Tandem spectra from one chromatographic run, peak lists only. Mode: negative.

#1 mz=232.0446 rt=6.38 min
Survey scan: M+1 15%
peak_list = {115.1880: 380, 166.0684: 679, 168.0814: 999, 232.0455: 589}

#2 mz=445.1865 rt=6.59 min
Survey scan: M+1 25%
peak_list = {126.9060: 999}

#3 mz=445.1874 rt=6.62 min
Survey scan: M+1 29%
peak_list = {126.9037: 999}

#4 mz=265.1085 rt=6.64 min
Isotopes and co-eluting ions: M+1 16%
peak_list = {265.1482: 999}

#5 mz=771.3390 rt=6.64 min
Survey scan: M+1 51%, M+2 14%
peak_list = {115.0399: 481, 119.0504: 215, 126.9043: 716, 145.0515: 351, 265.1084: 999, 266.1132: 194, 267.1166: 143, 385.1623: 232}

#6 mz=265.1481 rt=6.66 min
peak_list = {265.1490: 999}

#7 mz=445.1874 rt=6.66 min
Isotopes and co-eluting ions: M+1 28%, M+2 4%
peak_list = {126.9059: 999}

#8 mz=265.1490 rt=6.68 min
peak_list = {224.9024: 282, 265.1473: 999}

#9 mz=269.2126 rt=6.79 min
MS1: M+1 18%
peak_list = {269.2138: 999}

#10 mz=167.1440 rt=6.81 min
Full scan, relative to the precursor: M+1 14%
peak_list = {122.9651: 999}

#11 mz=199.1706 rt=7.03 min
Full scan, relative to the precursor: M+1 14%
peak_list = {199.1676: 999}

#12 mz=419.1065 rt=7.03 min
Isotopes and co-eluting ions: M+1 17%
peak_list = {126.9046: 999}

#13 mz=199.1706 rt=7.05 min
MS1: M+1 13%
peak_list = {199.1703: 999}

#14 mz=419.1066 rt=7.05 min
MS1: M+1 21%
peak_list = {126.9053: 999}

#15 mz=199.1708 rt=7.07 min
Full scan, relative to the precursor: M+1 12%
peak_list = {199.1707: 999}

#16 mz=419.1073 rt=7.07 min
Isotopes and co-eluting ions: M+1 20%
peak_list = {126.9054: 999}

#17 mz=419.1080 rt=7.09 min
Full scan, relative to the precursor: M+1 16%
peak_list = {126.9058: 999, 341.2539: 53}

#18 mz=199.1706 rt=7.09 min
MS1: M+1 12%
peak_list = {199.1678: 999}

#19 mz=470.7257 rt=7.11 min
peak_list = {126.9055: 798, 290.9508: 181, 470.7216: 999}

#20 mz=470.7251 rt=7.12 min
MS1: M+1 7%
peak_list = {126.9054: 999, 325.1858: 145, 470.7266: 854}

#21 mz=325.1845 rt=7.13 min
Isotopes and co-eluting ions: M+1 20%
peak_list = {183.0117: 96, 325.1829: 999}

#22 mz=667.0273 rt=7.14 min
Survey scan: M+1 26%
peak_list = {126.9052: 999}

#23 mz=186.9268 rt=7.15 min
peak_list = {126.9049: 999}

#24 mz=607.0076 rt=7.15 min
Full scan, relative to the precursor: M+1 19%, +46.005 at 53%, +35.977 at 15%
peak_list = {126.9050: 999}

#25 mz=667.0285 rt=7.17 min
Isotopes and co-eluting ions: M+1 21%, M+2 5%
peak_list = {126.9054: 999}

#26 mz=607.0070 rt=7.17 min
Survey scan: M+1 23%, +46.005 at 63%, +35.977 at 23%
peak_list = {126.9043: 999, 255.2338: 88}

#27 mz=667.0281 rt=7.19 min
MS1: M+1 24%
peak_list = {126.9051: 999}

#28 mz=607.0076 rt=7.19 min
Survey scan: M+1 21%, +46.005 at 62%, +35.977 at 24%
peak_list = {126.9047: 999, 253.0904: 109, 605.3656: 92}

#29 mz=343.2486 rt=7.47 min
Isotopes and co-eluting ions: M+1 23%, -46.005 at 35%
peak_list = {255.2340: 999}

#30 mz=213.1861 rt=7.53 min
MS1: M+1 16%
peak_list = {213.1817: 999}

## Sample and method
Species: Asparagopsis taxiformis
Mass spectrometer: Bruker timsTOF
Sample: material: gametophyte thalli; sampling year: 2022; time: Fall; sample source: sample; temp: 26
Data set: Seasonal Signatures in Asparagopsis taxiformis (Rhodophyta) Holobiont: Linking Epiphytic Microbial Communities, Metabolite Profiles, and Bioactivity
